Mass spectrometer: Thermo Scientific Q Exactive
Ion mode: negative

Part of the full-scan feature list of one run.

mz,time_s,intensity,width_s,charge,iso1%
177.040,400,7.0e4,6,-,-
171.066,400,6.3e4,2,-,-
154.994,400,6.1e4,6,-,-
190.035,400,5.6e4,5,-,-
120.067,400,5.2e4,3,-,-
105.955,400,4.5e5,7,-,-
158.910,400,1.4e5,6,-,-
322.123,400,1.3e5,4,-,-
115.015,400,7.1e4,5,-,-
166.051,400,6.5e4,9,-,-
468.045,400,6.4e4,5,-,-
160.907,400,6.2e4,2,-,-
112.004,400,5.2e4,8,-,-
191.108,400,5.1e4,16,-,-
390.294,400,4.5e4,5,-,-
119.054,401,2.6e5,2,-,-
157.994,401,9.7e4,11,-,-
114.921,401,7.2e4,5,-,-
146.063,401,6.1e4,18,-,-
259.130,401,6.1e4,13,-,-
183.102,401,5.9e4,3,-,-
135.971,401,5.3e4,6,-,-
388.022,401,4.8e4,5,-,-
103.015,401,4.5e4,6,-,-
294.013,401,5.7e4,10,-,-
118.993,402,2.4e5,7,-,-
112.923,402,1.2e5,8,-,-
148.950,402,1.1e5,12,-,-
82.003,402,1.0e5,6,-,-
162.940,402,8.7e4,3,-,-
158.909,402,8.7e4,9,-,-
598.954,402,7.3e4,6,-,-
156.912,403,3.5e5,9,-,-
140.999,403,1.9e5,6,-,-
141.073,403,1.2e5,5,-,-
112.999,403,9.7e4,19,-,-
206.983,403,7.7e4,6,-,-
110.036,403,4.7e4,9,-,-
158.939,403,3.8e5,8,-,-
119.976,403,3.2e5,8,-,-
200.023,403,3.2e5,9,-,-
159.887,403,2.2e5,6,-,-
314.946,403,1.9e5,14,-,-
147.963,403,1.3e5,4,-,-
124.984,403,9.4e4,5,-,-
166.015,403,9.1e4,4,-,-
203.023,403,8.6e4,13,-,-
242.051,403,6.7e4,6,-,-
157.976,404,2.2e5,3,-,-
141.043,404,1.8e5,8,-,-
161.885,404,7.5e4,5,-,-
214.039,404,6.9e4,7,-,-
235.953,404,6.8e4,3,-,-
159.002,404,6.1e4,3,-,-
158.989,404,1.7e5,22,-,-
101.981,404,1.6e5,15,-,-
159.939,404,1.2e5,5,-,-
201.983,404,9.0e4,2,-,-
218.006,404,6.4e4,10,-,-
94.965,404,6.2e4,12,-,-
139.015,404,5.5e4,5,-,-
197.043,404,5.4e4,4,-,-
179.918,404,5.2e4,10,-,-
160.935,405,4.3e5,4,-,-
119.054,405,2.6e5,20,-,-
119.076,405,1.9e5,6,-,-
118.993,405,1.8e5,4,-,-
180.923,405,1.7e5,4,-,-
136.862,405,1.7e5,6,-,-
152.919,405,1.5e5,7,-,-
172.958,405,8.0e4,4,-,-
117.929,405,7.4e4,13,-,-
106.024,405,7.0e4,5,-,-
127.015,405,6.5e4,9,-,-
182.921,405,5.9e4,8,-,-
118.030,405,4.9e4,9,-,-
150.921,405,3.2e5,6,-,-
87.009,405,3.0e5,19,-,-
98.949,405,1.6e5,60,-,-
368.977,405,1.3e5,9,-,-
155.874,405,1.1e5,9,-,-
138.860,405,1.1e5,5,-,-
352.945,405,9.5e4,10,-,-
434.948,405,8.0e4,7,-,-
174.992,405,6.5e4,11,-,-
516.951,405,5.0e4,3,-,-
155.963,405,4.5e4,5,-,-
80.917,405,4.5e4,23,-,-
246.981,406,3.8e5,22,-,-
286.974,406,1.8e5,13,-,-
165.021,406,8.2e4,9,-,-
238.877,406,4.9e4,13,-,-
247.843,406,4.8e4,3,-,-
328.000,406,4.7e4,3,-,-
137.024,407,1.5e5,144,-,-
222.036,407,8.4e4,23,-,-
100.946,407,5.2e4,9,-,-
181.014,408,1.6e5,7,-,-
376.906,408,4.7e4,6,-,-
294.903,408,1.3e5,9,-,-
310.935,408,8.3e4,10,-,-
400.868,408,7.1e4,6,-,-
207.945,409,7.8e4,10,-,-
201.113,409,6.0e4,6,-,-
204.970,409,3.7e5,11,-,-
162.960,409,3.0e5,9,-,-
270.942,409,1.8e5,10,-,-
145.970,409,1.0e5,15,-,-
356.904,409,5.9e4,6,-,-
245.997,409,5.8e4,10,-,-
440.886,409,5.4e4,7,-,-
140.035,410,4.8e5,8,-,-
228.932,410,2.5e5,9,-,-
188.939,410,1.5e5,9,-,-
334.896,410,6.5e4,9,-,-
272.922,410,5.7e4,8,-,-
249.955,410,4.7e4,12,-,-
194.906,411,8.3e4,12,-,-
158.043,411,7.5e4,8,-,-
202.033,411,6.2e4,11,-,-
94.030,411,2.2e5,12,-,-
100.986,411,5.2e4,10,-,-
176.983,411,5.1e4,23,-,-
128.939,411,4.5e4,43,-,-
182.009,412,2.5e5,9,-,-
114.020,412,8.0e4,4,-,-
118.010,412,4.6e4,15,-,-
140.964,413,4.5e5,2,-,-
235.953,414,4.6e4,14,-,-
164.039,414,3.9e5,16,-,-
105.019,414,6.8e4,11,-,-
106.041,415,1.4e5,11,-,-
135.045,415,1.1e5,8,-,-
376.066,415,7.6e4,9,-,-
156.028,417,3.3e5,20,-,-
114.020,417,7.9e4,3,-,-
265.083,418,2.3e5,6,1,12
331.050,418,6.5e4,14,-,-
250.145,418,1.5e5,365,-,-
171.066,418,1.0e5,19,-,-
289.039,418,9.7e4,12,-,-
191.020,418,7.3e4,39,-,-
313.001,418,5.4e4,9,-,-
292.014,418,4.5e4,9,-,-
273.008,419,1.9e5,12,-,-
207.036,419,8.5e4,12,-,-
135.030,419,5.8e4,33,-,-
88.004,420,1.5e5,134,-,-
135.045,420,1.2e5,3,-,-
106.025,420,6.2e4,11,-,-
355.011,420,4.5e4,9,-,-
249.047,420,3.7e5,22,1,9
309.068,420,1.6e5,23,-,-
189.088,420,4.4e4,16,-,-
167.044,421,4.5e5,32,-,-
140.964,421,4.3e5,8,-,-
286.102,421,1.0e5,11,-,-
99.045,421,6.3e4,15,-,-
141.036,421,6.0e4,4,-,-
166.016,421,9.0e4,83,-,-
357.077,422,1.1e5,21,-,-
229.044,422,7.0e4,26,-,-
149.045,422,4.4e4,33,-,-
105.019,422,5.1e4,4,-,-
145.118,423,3.1e5,8,-,-
143.035,423,5.9e4,59,-,-
129.019,424,2.9e5,19,-,-
161.045,424,2.8e5,12,-,-
141.070,424,3.6e5,5,-,-
159.030,425,2.6e5,9,-,-
187.097,425,1.6e5,23,-,-
135.045,425,9.6e4,4,-,-
335.095,425,3.1e5,21,-,-
165.040,425,1.5e5,27,-,-
228.068,425,1.2e5,21,-,-
348.087,425,1.2e5,13,-,-
395.116,425,1.1e5,19,-,-
503.145,425,8.3e4,16,-,-
145.087,425,5.1e4,10,-,-
119.076,427,2.1e5,7,-,-
280.028,427,6.4e4,20,-,-
145.118,427,4.2e5,5,-,-
106.024,427,6.8e4,21,-,-
105.019,427,5.6e4,4,-,-
159.066,428,1.6e5,49,-,-
145.006,428,4.3e5,8,-,-
101.072,428,2.7e5,16,-,-
125.036,428,1.7e5,20,-,-
362.103,428,6.7e4,7,-,-
139.897,428,6.6e4,32,-,-
482.167,429,5.4e4,13,-,-
146.059,429,4.0e5,19,-,-
292.134,429,6.4e4,9,-,-
147.066,430,3.7e5,17,1,8
105.955,430,2.2e5,24,-,-
649.215,430,1.0e5,12,-,-
231.043,430,9.7e4,23,-,-
566.141,430,6.9e4,15,-,-
261.002,430,5.2e4,12,-,-
107.025,431,8.1e4,15,-,-
329.087,431,6.4e4,9,-,-
203.020,431,5.6e4,21,-,-
481.164,431,3.2e5,12,-,-
173.956,431,7.7e4,46,-,-
143.046,431,6.8e4,18,-,-
250.104,431,6.8e4,12,-,-
398.090,432,1.4e5,18,-,-
106.041,432,1.3e5,4,-,-
157.050,432,6.3e4,33,-,-
430.390,432,6.0e4,49,-,-
243.038,432,5.3e4,15,-,-
269.248,432,4.4e4,98,-,-
145.051,432,2.1e5,49,-,-
105.019,432,5.9e4,5,-,-
104.002,433,4.6e4,5,-,-
140.963,434,3.3e5,9,-,-
135.045,434,1.1e5,14,-,-
440.137,434,6.4e4,11,-,-
119.017,434,4.8e5,4,-,-
173.082,434,8.4e4,40,-,-
104.069,434,7.3e4,7,-,-
97.041,434,7.1e4,26,-,-
157.062,434,6.5e4,26,-,-
224.023,435,1.6e5,8,-,-
152.986,435,6.4e4,8,-,-
145.005,435,3.8e5,8,-,-
118.993,435,2.1e5,5,-,-
104.001,436,8.3e4,6,-,-
87.045,436,1.4e5,93,-,-
72.009,437,2.5e5,71,-,-
145.118,438,2.1e5,5,-,-
148.906,438,1.2e5,44,-,-
104.070,438,9.1e4,4,-,-
106.025,438,6.7e4,18,-,-
272.086,438,3.3e5,16,1,9
131.046,438,1.1e5,18,-,-
131.091,438,9.2e4,222,-,-
130.931,438,5.6e4,33,-,-
140.964,439,2.8e5,13,-,-
130.051,439,6.9e4,39,-,-
166.036,439,5.3e4,19,-,-
113.036,439,4.5e4,33,-,-
186.038,440,4.0e5,24,1,6
251.070,440,2.5e5,9,1,9
294.068,440,9.1e4,17,-,-
201.077,440,4.5e4,58,-,-
126.905,441,3.2e5,9,-,-
141.070,441,2.4e5,8,-,-
119.076,441,1.9e5,8,-,-
227.937,441,8.1e4,8,-,-
141.038,441,4.9e4,4,-,-
105.955,441,1.8e5,18,-,-
252.021,441,8.4e4,38,-,-
126.019,441,4.8e4,8,-,-
231.060,442,1.1e5,16,-,-
166.996,442,4.8e4,9,-,-
100.040,442,4.7e4,24,-,-
115.921,442,4.7e4,29,-,-
123.020,442,5.3e4,15,-,-
182.009,443,4.8e5,9,1,9
188.017,444,5.9e4,24,-,-
126.019,444,4.9e4,5,-,-
269.003,444,4.8e4,7,-,-
208.020,444,1.0e5,25,-,-
94.030,445,3.7e5,11,1,6
144.028,445,5.4e4,24,-,-
268.041,445,5.6e4,21,-,-
292.014,445,4.7e4,22,-,-
119.017,447,4.8e5,5,-,-
231.981,447,7.4e4,21,-,-
148.906,450,1.1e5,5,-,-
126.905,450,3.1e5,4,-,-
105.019,451,4.5e4,16,-,-
141.071,451,2.3e5,8,-,-
200.023,452,7.7e4,53,-,-
174.986,452,5.6e4,140,-,-
126.905,452,3.0e5,2,-,-
135.045,452,1.2e5,15,-,-
161.045,454,4.4e5,10,1,6
71.013,455,4.5e5,17,-,-
119.008,455,4.7e4,116,-,-
126.905,455,3.0e5,5,-,-
119.077,455,2.1e5,10,-,-
118.994,456,1.6e5,4,-,-
148.906,456,1.1e5,5,-,-
106.025,456,6.6e4,18,-,-
348.087,457,1.6e5,8,1,13
144.067,457,8.9e4,13,-,-
171.006,457,6.6e4,15,-,-
319.091,457,8.4e4,15,-,-
398.119,457,5.2e4,11,-,-
140.963,458,2.3e5,5,-,-
118.993,458,2.1e5,5,-,-
86.025,458,9.0e4,92,-,-
318.096,460,7.1e4,15,-,-
126.905,460,3.0e5,2,-,-
135.045,460,1.1e5,5,-,-
141.071,463,2.2e5,7,-,-
165.020,463,7.6e4,72,-,-
157.976,463,5.0e4,45,-,-
126.905,463,2.8e5,2,-,-
131.083,464,4.2e5,20,1,6
256.091,464,7.0e4,16,-,-
237.084,464,4.4e4,16,-,-
181.009,464,2.6e5,49,-,-
204.970,464,1.5e5,39,-,-
118.023,464,8.9e4,12,-,-
246.981,466,9.8e4,45,-,-
207.945,466,1.1e5,35,-,-
187.109,467,1.4e5,21,-,-
140.964,468,1.8e5,4,-,-
101.981,468,1.1e5,37,-,-
126.905,469,3.2e5,5,-,-
145.971,469,7.4e4,33,-,-
162.960,469,1.5e5,39,-,-
135.045,469,1.2e5,14,-,-
188.939,469,9.0e4,39,-,-
249.956,469,5.7e4,34,-,-
212.093,469,5.2e4,12,-,-
183.984,469,5.1e4,34,-,-
251.071,472,3.3e5,8,1,8
143.991,472,2.6e5,45,-,-
270.942,472,5.4e4,37,-,-
228.932,473,8.5e4,31,-,-
273.053,473,6.3e4,10,-,-
172.958,475,6.3e4,49,-,-
252.930,475,4.8e4,24,-,-
141.071,477,1.8e5,15,-,-
173.984,477,6.6e4,13,-,-
181.134,477,3.1e5,353,-,-
296.942,477,1.5e5,21,-,-
341.995,477,4.6e4,18,-,-
119.077,478,2.1e5,10,-,-
299.026,478,1.8e5,21,-,-
211.134,478,1.2e5,111,-,-
236.030,478,1.1e5,19,-,-
148.970,478,6.3e4,50,-,-
401.130,478,4.7e4,28,-,-
126.905,478,3.2e5,10,-,-
215.052,478,2.4e5,16,-,-
296.051,478,2.1e5,18,-,-
118.993,478,2.1e5,13,-,-
236.980,478,9.8e4,17,-,-
318.033,478,8.3e4,19,-,-
255.987,478,8.1e4,15,-,-
321.008,478,6.5e4,18,-,-
258.962,478,6.1e4,14,-,-
404.104,478,5.6e4,36,-,-
88.040,480,3.9e5,21,1,4
111.947,480,1.3e5,33,-,-
320.092,482,3.8e5,12,1,10
79.957,482,1.3e5,36,-,-
342.074,482,5.0e4,14,-,-
216.053,482,4.5e4,15,-,-
241.156,483,2.5e5,150,-,-
235.953,483,7.9e4,35,-,-
131.035,483,2.8e5,28,-,-
284.267,483,1.2e5,101,-,-
135.045,484,1.3e5,14,-,-
278.000,484,5.4e4,61,-,-
118.994,485,9.1e4,6,-,-
119.976,485,1.7e5,36,-,-
241.217,485,6.0e4,91,-,-
383.084,486,6.6e4,7,-,-
347.103,486,1.4e5,11,-,-
273.992,486,9.0e4,14,-,-
205.160,486,5.8e4,83,-,-
161.913,486,5.2e4,23,-,-
321.037,486,5.1e4,11,-,-
119.077,487,1.6e5,8,-,-
144.066,487,1.6e5,8,-,-
141.071,487,1.4e5,8,-,-
290.023,487,5.2e4,17,-,-
170.046,487,4.9e4,8,-,-
253.005,488,1.9e5,13,-,-
180.059,488,1.2e5,16,-,-
148.906,488,1.1e5,32,-,-
146.103,488,8.9e4,4,-,-
251.052,488,4.8e4,6,-,-
292.998,488,4.7e4,10,-,-
250.031,489,3.6e5,17,-,-
359.045,489,1.6e5,18,-,-
182.989,489,6.3e4,81,-,-
400.058,489,6.2e4,21,-,-
422.040,489,5.4e4,9,-,-
126.905,490,3.1e5,69,-,-
208.020,490,1.1e5,12,-,-
332.034,490,4.9e4,16,-,-
316.001,490,4.5e4,7,-,-
194.906,490,1.2e5,38,-,-
266.005,490,6.3e4,19,-,-
326.109,490,6.0e4,8,-,-
213.186,490,4.7e4,101,-,-
278.013,490,4.7e4,10,-,-
148.906,492,1.7e5,4,-,-
133.064,493,1.5e5,3,-,-
169.031,493,5.0e4,22,-,-
99.009,493,1.7e5,29,-,-
288.109,493,6.4e4,5,-,-
139.897,493,5.5e4,15,-,-
